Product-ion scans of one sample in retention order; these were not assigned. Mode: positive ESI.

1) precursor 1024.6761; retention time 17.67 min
mass=264.2519;height=1033
mass=520.4245;height=4878
mass=538.4634;height=919
mass=682.6592;height=920
mass=700.5553;height=452
mass=844.6577;height=1345
mass=862.5977;height=1553
mass=1006.6143;height=10000

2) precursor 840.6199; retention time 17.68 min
mass=556.1349;height=315
mass=653.5736;height=1046
mass=654.5577;height=1510
mass=655.5527;height=10000
mass=699.5236;height=717
mass=781.4004;height=687
mass=782.6364;height=922

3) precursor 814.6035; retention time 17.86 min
mass=627.6208;height=859
mass=628.6760;height=1306
mass=629.6114;height=10000
mass=673.6051;height=1306
mass=756.6029;height=3699

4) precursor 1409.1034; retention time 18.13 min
mass=703.6333;height=6216
mass=704.6539;height=1209
mass=705.7114;height=875
mass=706.5784;height=6675
mass=717.6536;height=299
mass=720.6289;height=734
mass=809.6433;height=216
mass=886.6453;height=530
mass=887.7495;height=903
mass=889.5576;height=10000

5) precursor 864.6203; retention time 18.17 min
mass=520.5926;height=238
mass=521.6871;height=600
mass=522.5526;height=1059
mass=540.5494;height=360
mass=679.5485;height=5425
mass=680.2372;height=201
mass=702.3423;height=269
mass=806.6005;height=10000
mass=846.7281;height=3784

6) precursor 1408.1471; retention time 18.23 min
mass=367.0542;height=232
mass=686.6670;height=256
mass=703.5347;height=7456
mass=704.5707;height=10000
mass=705.6566;height=3716
mass=717.5326;height=288
mass=718.4979;height=369
mass=719.5740;height=235
mass=886.5964;height=4807
mass=887.6361;height=7104
mass=888.6450;height=2751

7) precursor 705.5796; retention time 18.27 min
mass=184.0733;height=10000
mass=185.0771;height=2585
mass=186.0777;height=1179

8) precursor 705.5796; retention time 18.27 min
mass=184.0117;height=10000
mass=185.0086;height=3376
mass=185.9968;height=1191
mass=687.5195;height=1720

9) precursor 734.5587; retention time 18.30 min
mass=184.0308;height=10000
mass=185.0104;height=2668
mass=186.0197;height=1034

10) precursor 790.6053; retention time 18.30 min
mass=93.0695;height=385
mass=95.0851;height=489
mass=121.1015;height=565
mass=139.1337;height=277
mass=153.9977;height=271
mass=181.1337;height=370
mass=184.0734;height=10000
mass=242.3079;height=287
mass=262.2540;height=662
mass=363.2910;height=699
mass=392.2603;height=275
mass=404.8880;height=309
mass=538.9658;height=311
mass=551.9619;height=327
mass=553.2272;height=327
mass=605.5422;height=1633
mass=649.5199;height=1951
mass=653.6318;height=335

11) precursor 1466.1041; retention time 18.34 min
mass=732.5854;height=6040
mass=733.5715;height=10000
mass=734.5557;height=4553
mass=746.5720;height=833
mass=747.5827;height=1431
mass=748.5616;height=742
mass=915.6077;height=226
mass=916.6045;height=586
mass=917.6221;height=324
mass=1407.1364;height=545

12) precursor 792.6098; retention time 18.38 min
mass=125.0002;height=329
mass=146.9818;height=2323
mass=164.2082;height=237
mass=184.0733;height=10000
mass=262.2542;height=422
mass=289.7190;height=231
mass=476.3131;height=398
mass=478.3307;height=297
mass=482.0367;height=219
mass=483.5484;height=226
mass=514.1584;height=228
mass=549.4843;height=675
mass=571.4735;height=427
mass=587.5005;height=632
mass=609.4871;height=1499
mass=695.4676;height=352
mass=733.4745;height=363
mass=736.9919;height=266

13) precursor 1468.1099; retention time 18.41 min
mass=124.9999;height=390
mass=184.0734;height=10000
mass=185.0770;height=2224
mass=186.0778;height=1091

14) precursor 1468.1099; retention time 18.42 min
mass=732.4818;height=2529
mass=733.5134;height=7852
mass=734.5219;height=10000
mass=735.5209;height=7593
mass=736.5776;height=2198
mass=746.5614;height=347
mass=747.5760;height=1025
mass=748.5521;height=1444
mass=749.5887;height=992
mass=750.5604;height=379
mass=916.6617;height=260
mass=917.5709;height=445
mass=918.6572;height=561
mass=1409.0995;height=825

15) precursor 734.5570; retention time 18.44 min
mass=184.0546;height=10000
mass=185.0259;height=3132
mass=186.0242;height=1221

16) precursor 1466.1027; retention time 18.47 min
mass=732.6106;height=5781
mass=733.6202;height=10000
mass=734.5913;height=5767
mass=746.6097;height=669
mass=747.6125;height=1466
mass=748.6564;height=691
mass=915.5725;height=223
mass=916.6886;height=412
mass=917.6909;height=381
mass=1407.1208;height=621

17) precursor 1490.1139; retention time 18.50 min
mass=732.5362;height=9175
mass=746.5554;height=1414
mass=758.5111;height=10000
mass=772.5492;height=1489
mass=915.5898;height=616
mass=941.6525;height=543
mass=1430.9767;height=587

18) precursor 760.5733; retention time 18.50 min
mass=184.0515;height=10000
mass=185.0183;height=2700
mass=186.0272;height=1035

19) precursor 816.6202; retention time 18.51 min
mass=478.4671;height=267
mass=629.5647;height=1445
mass=630.5550;height=2086
mass=631.5446;height=10000
mass=632.1625;height=273
mass=675.5198;height=2278
mass=756.5206;height=238
mass=757.6917;height=709
mass=758.6179;height=6934

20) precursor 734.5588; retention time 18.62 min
mass=184.0606;height=10000
mass=185.0374;height=3005
mass=186.0844;height=1213

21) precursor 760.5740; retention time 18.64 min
mass=184.0798;height=10000
mass=185.0788;height=2820
mass=186.1000;height=1027

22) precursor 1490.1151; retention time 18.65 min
mass=732.5530;height=9033
mass=746.5543;height=1680
mass=758.5847;height=10000
mass=772.6125;height=1520
mass=915.5890;height=518
mass=941.6348;height=662
mass=1431.1329;height=553

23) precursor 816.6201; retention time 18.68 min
mass=478.2717;height=314
mass=629.5854;height=1370
mass=630.5685;height=1656
mass=631.5270;height=10000
mass=632.1389;height=226
mass=675.5831;height=2377
mass=756.4695;height=496
mass=757.6689;height=519
mass=758.6096;height=7251
mass=773.6047;height=258

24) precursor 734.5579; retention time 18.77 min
mass=184.0908;height=10000
mass=185.0678;height=2661
mass=186.0729;height=1045

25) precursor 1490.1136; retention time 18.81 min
mass=732.5745;height=9653
mass=746.6014;height=1288
mass=758.5972;height=10000
mass=772.6342;height=1487
mass=915.7095;height=629
mass=941.6945;height=657
mass=1431.0748;height=507

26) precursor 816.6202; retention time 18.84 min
mass=629.4766;height=793
mass=630.8698;height=1099
mass=631.5713;height=4749
mass=675.4833;height=8052
mass=756.6215;height=254
mass=758.5345;height=10000

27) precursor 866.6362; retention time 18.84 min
mass=523.5291;height=223
mass=540.5639;height=502
mass=541.6162;height=1238
mass=542.5992;height=2568
mass=681.7133;height=939
mass=704.7250;height=377
mass=808.6129;height=10000

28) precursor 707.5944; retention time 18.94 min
mass=124.9998;height=233
mass=184.0734;height=10000
mass=185.0770;height=2722
mass=186.0778;height=1034

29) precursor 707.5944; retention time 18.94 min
mass=184.0821;height=10000
mass=185.0671;height=2759
mass=186.0791;height=1084
mass=688.6567;height=250
mass=689.7084;height=569

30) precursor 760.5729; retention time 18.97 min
mass=184.0380;height=10000
mass=185.0392;height=3083
mass=186.0458;height=1089

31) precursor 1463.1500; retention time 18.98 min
mass=705.5620;height=5859
mass=719.4904;height=363
mass=758.5542;height=10000
mass=772.6107;height=1005
mass=941.5778;height=8755

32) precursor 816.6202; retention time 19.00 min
mass=629.6257;height=239
mass=631.0673;height=217
mass=631.7460;height=2107
mass=675.6688;height=1741
mass=758.6126;height=10000

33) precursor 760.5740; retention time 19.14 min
mass=183.9985;height=10000
mass=185.0024;height=2491
mass=186.0048;height=1077

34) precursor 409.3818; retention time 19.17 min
mass=177.1300;height=4751
mass=187.1260;height=5132
mass=189.1476;height=5801
mass=191.1428;height=5659
mass=203.1429;height=5034
mass=215.1877;height=7920
mass=217.1569;height=8950
mass=229.1775;height=10000
mass=231.2312;height=8101
mass=257.1820;height=8057
mass=259.2093;height=5161
mass=271.2224;height=7573
mass=285.2352;height=9312
mass=299.2442;height=7358
mass=313.2556;height=7324
mass=327.2721;height=4648
mass=339.2825;height=5176
mass=353.3025;height=5903

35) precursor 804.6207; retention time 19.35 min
mass=605.5672;height=286
mass=663.5737;height=1279
mass=746.5817;height=10000
mass=761.4854;height=1680

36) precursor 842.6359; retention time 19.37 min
mass=415.4328;height=265
mass=655.6557;height=886
mass=656.6818;height=842
mass=657.5984;height=6138
mass=701.5358;height=10000
mass=783.6556;height=356
mass=784.5899;height=8384

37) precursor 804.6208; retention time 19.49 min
mass=605.5544;height=395
mass=619.5494;height=745
mass=663.5537;height=3335
mass=745.6140;height=357
mass=746.5850;height=10000
mass=761.4306;height=1044

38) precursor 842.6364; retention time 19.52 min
mass=656.6340;height=484
mass=657.6420;height=3206
mass=701.6042;height=10000
mass=783.6003;height=356
mass=784.6874;height=2773

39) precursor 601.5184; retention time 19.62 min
mass=135.1611;height=645
mass=137.0912;height=315
mass=149.0950;height=616
mass=161.0550;height=312
mass=163.0890;height=738
mass=175.0680;height=462
mass=177.1888;height=427
mass=189.2345;height=326
mass=245.1898;height=1149
mass=247.2292;height=793
mass=263.2068;height=2119
mass=265.1986;height=3728
mass=319.2169;height=2976
mass=321.3041;height=797
mass=339.2714;height=1941
mass=527.5463;height=1156
mass=545.5638;height=521
mass=601.5097;height=10000

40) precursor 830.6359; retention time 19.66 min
mass=504.4741;height=271
mass=526.3476;height=213
mass=631.5881;height=231
mass=644.7212;height=342
mass=645.6489;height=1736
mass=647.4513;height=1245
mass=689.5076;height=1219
mass=743.5581;height=533
mass=771.4429;height=10000
mass=772.5756;height=5576
mass=787.3959;height=1996

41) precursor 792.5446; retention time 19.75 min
mass=95.0854;height=314
mass=119.0855;height=229
mass=184.0734;height=10000
mass=203.1796;height=329
mass=264.2686;height=493
mass=365.3055;height=1405
mass=607.5569;height=221
mass=651.5350;height=2128

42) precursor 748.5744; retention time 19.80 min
mass=184.0448;height=10000
mass=185.0417;height=2651
mass=186.0633;height=870
mass=364.2498;height=2296
mass=385.2422;height=782
mass=624.5457;height=439
mass=730.6138;height=359

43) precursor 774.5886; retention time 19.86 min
mass=184.0345;height=10000
mass=185.0212;height=2245
mass=186.0139;height=692
mass=385.2597;height=475
mass=390.2491;height=1445
mass=649.4827;height=211
mass=650.5146;height=365
mass=756.5244;height=354

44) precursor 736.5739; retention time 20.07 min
mass=184.0734;height=10000
mass=185.0769;height=2534
mass=186.0777;height=1038

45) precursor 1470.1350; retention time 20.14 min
mass=734.6191;height=5669
mass=735.5860;height=10000
mass=736.5681;height=5518
mass=748.5959;height=991
mass=749.5771;height=1543
mass=750.5884;height=793
mass=917.7084;height=374
mass=918.6486;height=578
mass=919.7366;height=475
mass=1411.1201;height=597

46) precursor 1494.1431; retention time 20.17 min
mass=734.5673;height=9224
mass=748.6150;height=1476
mass=760.6064;height=10000
mass=774.6126;height=1342
mass=917.5862;height=573
mass=943.6786;height=562
mass=1435.1722;height=598

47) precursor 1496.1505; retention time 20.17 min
mass=734.6492;height=6255
mass=735.6376;height=8887
mass=736.6376;height=4614
mass=748.6492;height=690
mass=749.6451;height=1381
mass=750.7289;height=759
mass=760.6364;height=5820
mass=761.6609;height=10000
mass=762.6394;height=5054
mass=774.6627;height=948
mass=775.7090;height=1385
mass=776.6969;height=799
mass=918.7399;height=523
mass=919.7417;height=435
mass=943.8043;height=326
mass=944.7451;height=564
mass=945.6990;height=389
mass=1437.2418;height=1044

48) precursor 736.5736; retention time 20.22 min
mass=184.0734;height=10000
mass=185.0770;height=2542
mass=186.0777;height=1035

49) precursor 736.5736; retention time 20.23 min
mass=184.0197;height=10000
mass=185.0048;height=3066
mass=186.0585;height=1065

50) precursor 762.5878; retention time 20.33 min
mass=184.0508;height=10000
mass=185.0710;height=2913
mass=186.0665;height=1101

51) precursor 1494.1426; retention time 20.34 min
mass=734.5775;height=9087
mass=735.5892;height=8018
mass=748.6178;height=1332
mass=749.6198;height=1257
mass=760.6416;height=10000
mass=761.6461;height=9531
mass=774.6580;height=1672
mass=775.6414;height=1375
mass=820.7893;height=203
mass=846.8062;height=275
mass=917.8490;height=648
mass=918.7566;height=630
mass=943.7076;height=501
mass=944.7753;height=571
mass=1436.1700;height=1383

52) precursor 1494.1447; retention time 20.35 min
mass=732.8873;height=253
mass=734.5126;height=9478
mass=748.5412;height=1420
mass=760.5222;height=10000
mass=761.6071;height=209
mass=762.6178;height=271
mass=774.6460;height=1327
mass=917.7296;height=454
mass=943.5723;height=731
mass=945.7079;height=460
mass=1435.1024;height=564

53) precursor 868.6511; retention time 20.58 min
mass=504.3392;height=2400
mass=586.3644;height=967
mass=683.7144;height=2101
mass=808.5571;height=1929
mass=809.5589;height=346
mass=810.6065;height=10000

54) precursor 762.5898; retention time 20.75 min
mass=184.0339;height=10000
mass=185.0188;height=2637
mass=186.0328;height=846

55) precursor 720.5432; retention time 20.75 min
mass=577.5949;height=1031
mass=578.6453;height=2159
mass=579.5359;height=10000

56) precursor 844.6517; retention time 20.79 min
mass=659.6385;height=1400
mass=703.5152;height=10000
mass=762.4467;height=220
mass=786.5984;height=5693

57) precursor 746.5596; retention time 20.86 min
mass=184.0734;height=10000
mass=185.0771;height=1121
mass=265.2528;height=389
mass=266.2556;height=394
mass=603.5363;height=782
mass=604.5383;height=946
mass=605.5419;height=9570

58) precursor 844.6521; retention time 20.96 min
mass=184.1614;height=988
mass=659.7147;height=1453
mass=703.5819;height=4436
mass=786.6397;height=10000

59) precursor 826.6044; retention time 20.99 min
mass=91.0537;height=239
mass=95.0854;height=230
mass=109.1017;height=231
mass=124.9991;height=261
mass=184.0734;height=10000
mass=185.0769;height=2443
mass=186.0774;height=813
mass=203.1797;height=526
mass=330.2762;height=346
mass=341.3055;height=3691
mass=395.0466;height=208
mass=627.5344;height=6616
mass=639.8928;height=201

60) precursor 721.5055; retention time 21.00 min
mass=184.1485;height=3086
mass=185.1765;height=304
mass=280.1575;height=478
mass=363.2065;height=328
mass=455.5351;height=230
mass=575.7458;height=226
mass=578.0335;height=735
mass=578.7012;height=2284
mass=579.5970;height=1550
mass=580.5779;height=10000
mass=581.1812;height=202
mass=606.6117;height=268
mass=623.7047;height=401
mass=661.7483;height=378
mass=662.6359;height=243

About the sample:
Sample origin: Homo sapiens
Acquired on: LTQ Orbitrap Velos
This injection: time: 48 h post infection; strain: Huh7 cell line; material: cultured cells (lipid extract); method: positive ion mode lipidomics, LC-MS/MS; treatment: mock infection
Title: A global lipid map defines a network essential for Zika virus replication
